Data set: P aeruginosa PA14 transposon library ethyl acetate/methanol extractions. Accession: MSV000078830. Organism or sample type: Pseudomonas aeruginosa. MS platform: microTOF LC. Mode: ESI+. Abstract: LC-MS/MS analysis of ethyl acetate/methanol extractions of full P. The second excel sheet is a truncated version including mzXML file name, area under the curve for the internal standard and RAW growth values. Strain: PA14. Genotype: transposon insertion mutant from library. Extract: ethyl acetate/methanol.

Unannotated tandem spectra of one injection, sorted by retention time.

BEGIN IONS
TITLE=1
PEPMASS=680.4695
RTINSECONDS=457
307.094 7
308.101 8
327.072 18
363.160 6
383.143 12
384.129 10
439.206 53
440.196 16
495.265 98
496.267 18
551.331 100
552.331 32
553.334 9
607.392 59
608.390 21
609.795 6
663.454 28
665.472 8
END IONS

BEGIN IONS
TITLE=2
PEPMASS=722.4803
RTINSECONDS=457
327.080 5
383.140 7
384.134 5
439.204 51
440.191 7
495.264 71
496.271 17
534.281 5
551.325 46
552.340 16
553.346 10
607.391 44
608.388 21
609.391 7
663.455 13
664.454 12
685.438 100
686.422 8
END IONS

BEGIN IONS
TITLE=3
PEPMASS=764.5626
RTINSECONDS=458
102.039 14
102.128 100
184.074 8
365.180 11
495.260 15
551.344 8
608.406 10
609.402 8
663.460 7
709.318 9
END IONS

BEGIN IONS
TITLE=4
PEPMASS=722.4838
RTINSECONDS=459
327.068 5
363.184 3
383.138 12
384.128 4
439.202 21
440.207 18
495.263 55
496.269 35
551.329 43
552.334 12
553.336 3
583.345 4
607.392 48
608.390 13
609.390 10
663.446 14
685.439 100
686.433 8
END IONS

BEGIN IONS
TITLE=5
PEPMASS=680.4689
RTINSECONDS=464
228.097 8
271.003 9
283.140 9
328.222 9
383.134 16
384.129 16
439.207 43
495.263 69
496.271 21
509.154 8
551.326 100
552.333 22
605.380 8
607.394 84
646.129 8
663.455 32
664.448 18
678.423 10
END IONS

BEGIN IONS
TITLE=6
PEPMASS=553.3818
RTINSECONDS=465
263.197 7
312.175 3
313.182 100
314.185 13
315.179 3
550.627 12
551.628 4
553.386 12
END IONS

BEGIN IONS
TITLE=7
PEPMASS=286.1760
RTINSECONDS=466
118.056 6
121.102 6
145.049 5
146.060 5
147.067 12
159.067 24
160.001 7
175.064 55
176.066 13
186.055 67
188.069 20
189.075 10
200.057 6
202.082 9
203.087 7
216.100 7
240.231 10
286.180 100
END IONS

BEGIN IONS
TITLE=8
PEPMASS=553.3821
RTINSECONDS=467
263.195 4
312.174 2
313.181 100
314.184 15
315.182 3
550.626 9
551.623 4
553.386 16
END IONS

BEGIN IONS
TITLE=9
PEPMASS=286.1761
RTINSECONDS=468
146.062 18
147.067 10
159.061 12
160.076 8
174.050 12
175.063 55
176.067 13
184.073 9
186.055 82
187.053 13
188.074 26
189.088 7
200.065 9
201.071 6
202.082 11
216.100 8
284.331 8
286.177 100
END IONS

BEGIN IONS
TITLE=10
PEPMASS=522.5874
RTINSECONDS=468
160.074 8
268.171 5
287.197 9
294.185 10
296.331 9
298.348 22
320.152 7
387.332 7
424.408 7
467.372 7
479.341 9
481.350 12
488.341 11
504.402 10
520.184 6
520.548 6
522.592 100
END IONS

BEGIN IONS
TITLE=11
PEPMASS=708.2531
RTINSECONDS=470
317.035 8
319.031 6
333.056 8
383.084 9
415.102 6
417.098 6
433.115 12
595.141 5
611.175 7
651.205 15
652.211 5
653.201 6
667.235 100
667.735 5
668.242 30
669.229 40
670.234 9
671.206 5
END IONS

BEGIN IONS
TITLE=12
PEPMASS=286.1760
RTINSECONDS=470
146.059 9
147.067 5
159.064 10
175.064 56
176.061 12
180.073 5
183.062 5
184.071 5
186.055 92
187.055 12
188.073 26
198.089 4
200.069 11
201.074 6
202.092 11
203.081 4
226.096 5
286.180 100
END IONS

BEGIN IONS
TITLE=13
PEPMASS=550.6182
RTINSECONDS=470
123.102 26
263.205 24
268.166 24
269.179 24
282.282 23
284.213 27
286.177 100
287.182 24
288.186 23
298.330 27
313.182 100
314.227 32
380.425 22
507.405 27
510.432 19
547.576 24
548.402 22
548.628 21
END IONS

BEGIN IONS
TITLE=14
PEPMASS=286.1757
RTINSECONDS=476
59.931 10
93.052 8
110.086 8
144.045 6
146.059 12
147.071 14
159.087 7
174.065 6
175.061 71
184.065 9
186.055 100
187.065 12
188.070 20
189.073 6
198.087 8
200.070 16
212.174 10
230.114 8
END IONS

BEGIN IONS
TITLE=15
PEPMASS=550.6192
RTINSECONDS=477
133.977 7
237.148 9
274.181 6
284.128 6
286.181 18
296.322 11
298.365 14
313.178 7
369.210 9
379.163 7
457.396 6
506.353 8
507.343 8
508.377 8
547.366 16
548.465 8
548.629 7
550.625 100
END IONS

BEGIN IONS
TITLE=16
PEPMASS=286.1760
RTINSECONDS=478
146.059 6
147.067 10
158.055 6
159.066 8
162.048 7
175.061 100
176.068 16
186.058 71
187.063 10
188.070 16
189.079 10
198.098 5
200.076 17
202.085 8
210.099 6
215.090 9
270.182 8
284.226 6
END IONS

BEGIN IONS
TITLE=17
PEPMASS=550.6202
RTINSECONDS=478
89.056 5
102.136 4
149.146 5
286.208 8
298.352 16
303.208 5
376.397 5
505.397 5
507.353 7
509.512 4
510.405 5
532.484 4
547.364 6
548.358 4
548.682 4
550.626 100
END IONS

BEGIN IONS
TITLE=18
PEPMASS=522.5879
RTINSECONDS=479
90.973 10
130.160 10
270.311 15
298.344 9
340.153 9
403.178 6
481.386 6
483.369 9
499.362 5
520.469 7
522.594 100
END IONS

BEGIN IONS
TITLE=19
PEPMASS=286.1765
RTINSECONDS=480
130.065 5
144.083 5
145.049 5
146.059 13
147.072 12
159.070 8
174.056 18
175.061 50
176.066 12
186.055 67
187.059 7
188.068 18
189.070 4
198.098 7
200.074 13
214.085 5
270.206 5
286.178 100
END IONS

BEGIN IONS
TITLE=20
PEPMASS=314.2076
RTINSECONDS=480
146.065 9
162.048 11
168.091 7
175.059 26
176.074 10
186.059 12
188.073 12
189.071 6
193.124 8
202.083 10
212.081 7
223.099 8
226.128 6
298.190 5
312.197 7
312.360 7
314.210 100
END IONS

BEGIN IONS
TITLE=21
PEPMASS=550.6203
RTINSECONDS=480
90.991 31
158.963 46
162.064 38
229.157 40
286.183 46
287.176 34
298.346 56
299.345 47
314.199 32
395.428 44
491.361 34
506.343 21
507.359 100
510.362 34
511.082 41
530.441 35
541.331 35
548.598 31
END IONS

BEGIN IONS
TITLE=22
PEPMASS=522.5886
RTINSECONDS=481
98.055 7
126.091 7
151.146 7
202.138 5
270.315 10
271.318 6
298.355 10
411.327 7
480.388 5
488.863 7
520.273 8
522.594 100
END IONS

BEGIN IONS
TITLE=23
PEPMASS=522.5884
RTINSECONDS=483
227.203 36
251.129 39
264.774 43
270.309 100
271.328 41
283.268 36
291.230 48
298.349 59
365.118 34
407.420 34
409.171 49
462.384 38
497.356 41
519.379 46
520.331 31
END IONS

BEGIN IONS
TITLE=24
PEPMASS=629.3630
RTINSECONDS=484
130.160 10
136.102 14
145.095 9
199.059 11
285.009 8
347.219 15
357.135 9
472.194 7
494.360 9
496.261 8
546.295 7
625.299 9
629.371 100
END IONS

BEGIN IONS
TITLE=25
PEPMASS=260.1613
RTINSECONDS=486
116.049 4
119.069 3
133.048 3
144.083 3
146.054 11
147.065 6
158.056 9
159.066 19
162.055 10
172.073 7
175.061 62
176.069 10
186.063 5
188.068 8
200.103 3
212.108 3
258.146 18
260.163 100
END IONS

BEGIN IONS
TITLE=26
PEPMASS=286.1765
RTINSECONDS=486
120.087 6
146.055 12
147.062 6
174.053 26
175.065 59
183.071 12
184.073 8
186.056 72
187.055 11
188.069 29
189.066 7
200.070 10
201.078 7
202.089 7
216.100 6
240.244 7
263.189 10
286.179 100
END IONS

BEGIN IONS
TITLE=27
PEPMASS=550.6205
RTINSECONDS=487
69.062 9
111.973 8
260.158 5
286.182 8
296.342 9
298.346 18
309.275 7
320.917 5
369.196 9
395.212 7
507.334 7
508.361 9
509.353 7
510.375 6
548.369 4
548.670 5
550.625 100
END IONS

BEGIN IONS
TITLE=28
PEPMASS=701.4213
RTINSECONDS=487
100.078 8
125.090 6
254.056 5
260.168 18
312.298 5
376.235 7
429.082 6
447.456 5
455.188 5
497.383 6
697.363 5
697.834 5
698.558 14
698.744 5
701.428 100
END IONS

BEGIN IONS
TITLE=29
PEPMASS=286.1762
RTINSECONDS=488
146.058 14
159.067 20
171.062 5
174.053 14
175.060 100
176.063 10
184.090 5
186.054 29
187.057 8
188.075 10
189.070 12
198.089 8
201.069 5
210.098 5
214.081 5
216.109 7
240.239 8
284.324 8
END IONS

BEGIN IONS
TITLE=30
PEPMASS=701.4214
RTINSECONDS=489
198.107 54
205.121 97
216.916 72
225.122 87
235.149 56
255.185 54
257.134 69
258.153 72
429.664 100
469.345 90
524.366 69
551.297 51
582.466 82
630.330 54
644.281 97
645.398 54
646.402 62
698.553 64
END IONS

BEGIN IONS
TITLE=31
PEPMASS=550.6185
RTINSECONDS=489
95.005 65
211.051 45
286.183 35
286.312 44
298.341 100
299.355 45
332.141 25
507.365 67
508.372 36
509.367 98
511.426 36
548.487 47
548.591 44
END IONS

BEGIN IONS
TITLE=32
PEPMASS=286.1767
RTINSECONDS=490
146.058 17
147.067 22
159.069 19
160.074 6
172.056 8
173.170 9
175.061 62
176.061 20
186.054 100
187.057 18
188.069 19
189.077 21
198.089 11
200.069 15
201.079 13
240.239 8
244.128 6
284.106 8
END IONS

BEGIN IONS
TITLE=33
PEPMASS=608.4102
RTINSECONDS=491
143.083 3
163.145 5
216.147 4
217.151 3
347.682 4
359.017 2
383.141 3
413.255 3
421.341 3
485.388 2
532.376 4
538.428 2
543.527 2
605.127 3
605.419 5
606.439 2
606.654 3
608.419 100
END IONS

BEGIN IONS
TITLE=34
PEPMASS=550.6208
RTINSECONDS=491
71.084 11
190.168 7
279.025 7
296.211 5
298.343 23
299.346 8
325.145 5
507.364 5
529.414 5
530.434 7
547.443 9
548.338 7
548.622 7
550.623 100
END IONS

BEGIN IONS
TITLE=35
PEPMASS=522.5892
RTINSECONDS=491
247.205 41
258.137 44
260.164 100
270.327 43
271.328 37
273.168 59
298.336 87
320.142 43
447.349 44
472.943 39
483.404 37
485.711 50
519.400 41
END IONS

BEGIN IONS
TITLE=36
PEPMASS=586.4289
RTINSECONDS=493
250.050 6
286.162 6
306.134 14
307.124 6
331.266 5
344.127 8
362.185 23
363.180 11
390.085 6
418.250 48
419.265 9
421.146 6
459.320 7
474.315 100
475.315 35
476.327 8
530.375 47
532.367 6
END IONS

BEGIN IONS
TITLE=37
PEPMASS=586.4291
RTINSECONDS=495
226.099 13
249.153 7
302.165 8
338.216 8
342.220 8
362.184 14
363.199 8
418.241 28
462.247 10
474.312 100
475.308 14
530.379 23
531.366 21
545.372 9
584.380 11
584.514 11
584.869 9
586.429 12
END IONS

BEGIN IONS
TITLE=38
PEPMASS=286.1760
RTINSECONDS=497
133.983 8
146.054 20
147.065 12
148.081 9
158.066 13
159.065 21
172.067 13
175.061 100
186.054 93
187.058 15
188.063 44
189.072 18
190.149 12
196.075 10
200.058 10
202.087 19
214.105 9
284.216 9
END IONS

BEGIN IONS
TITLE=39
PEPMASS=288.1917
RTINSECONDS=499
144.045 3
146.060 3
159.099 3
174.055 6
175.062 36
176.066 8
184.077 4
186.056 26
187.054 6
188.065 12
189.079 4
201.069 3
202.086 7
215.089 3
216.072 2
248.027 3
286.178 33
288.194 100
END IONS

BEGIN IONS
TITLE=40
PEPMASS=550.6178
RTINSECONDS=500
218.194 49
286.172 72
298.342 100
324.765 49
341.305 70
384.327 51
415.226 47
422.388 53
439.189 56
445.288 65
507.355 70
509.377 84
510.374 51
547.278 44
548.382 53
548.636 60
END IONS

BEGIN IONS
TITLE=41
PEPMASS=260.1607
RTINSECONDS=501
93.052 7
118.058 6
146.059 13
147.065 40
158.058 11
159.072 15
161.043 5
172.076 8
175.060 100
176.059 7
185.077 7
186.055 6
187.037 6
188.068 10
202.092 8
203.090 6
210.135 7
258.155 14
END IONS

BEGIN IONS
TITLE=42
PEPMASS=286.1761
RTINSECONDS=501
146.056 8
147.065 11
159.066 14
162.047 5
172.076 8
174.052 6
175.062 40
176.059 4
185.121 5
186.055 35
187.054 8
188.070 16
200.071 11
202.083 15
203.081 6
244.187 4
284.213 4
286.180 100
END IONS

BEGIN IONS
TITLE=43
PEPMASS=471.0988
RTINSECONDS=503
104.970 8
109.098 9
116.058 9
117.054 7
172.115 100
173.111 6
174.110 7
185.181 7
227.173 7
267.060 6
270.027 7
287.162 9
288.051 5
392.984 13
469.384 27
END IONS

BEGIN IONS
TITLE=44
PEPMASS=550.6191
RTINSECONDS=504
135.975 8
260.168 7
286.182 4
294.195 5
298.341 13
299.352 8
333.146 5
454.059 5
495.238 4
507.354 10
508.460 5
509.377 8
511.422 5
520.416 5
547.344 6
547.515 7
550.621 100
END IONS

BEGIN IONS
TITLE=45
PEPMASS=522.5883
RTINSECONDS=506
76.075 7
161.140 4
260.168 7
298.345 10
303.318 5
385.177 5
458.307 6
481.449 4
483.346 5
519.283 5
519.441 5
520.562 6
522.593 100
END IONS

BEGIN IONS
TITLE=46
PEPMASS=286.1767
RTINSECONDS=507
146.056 12
147.067 5
159.066 17
162.059 4
174.055 4
175.059 71
176.070 8
184.076 9
186.056 64
187.059 7
188.070 24
189.077 9
198.091 8
200.074 5
202.086 4
212.108 4
214.084 4
286.178 100
END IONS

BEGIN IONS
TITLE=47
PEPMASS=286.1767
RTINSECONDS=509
146.060 10
147.064 10
157.088 6
159.068 18
160.074 7
172.068 6
175.062 71
176.069 17
184.070 9
186.055 95
187.055 12
188.069 29
198.086 8
200.072 10
201.075 15
202.085 11
240.229 6
286.178 100
END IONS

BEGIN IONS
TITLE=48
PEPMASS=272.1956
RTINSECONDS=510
56.029 10
157.088 15
158.056 13
159.067 100
160.076 13
169.084 12
172.075 43
173.086 13
174.085 11
175.058 27
184.076 62
185.082 22
186.081 21
187.095 11
213.959 10
215.108 10
228.202 10
270.184 100
END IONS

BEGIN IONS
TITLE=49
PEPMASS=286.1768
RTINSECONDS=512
109.105 12
130.065 12
146.055 33
148.097 15
156.083 19
159.069 19
174.055 22
175.062 90
176.063 14
183.062 13
184.080 12
186.054 100
188.070 17
189.106 12
190.088 11
190.159 13
198.089 13
244.135 11
END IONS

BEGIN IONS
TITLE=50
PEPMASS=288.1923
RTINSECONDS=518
146.072 15
158.064 16
160.106 15
162.056 17
175.062 76
176.078 19
177.076 17
184.078 14
185.928 16
186.055 43
188.069 18
188.895 16
198.089 23
200.078 17
202.081 31
219.931 16
227.904 23
286.184 100
END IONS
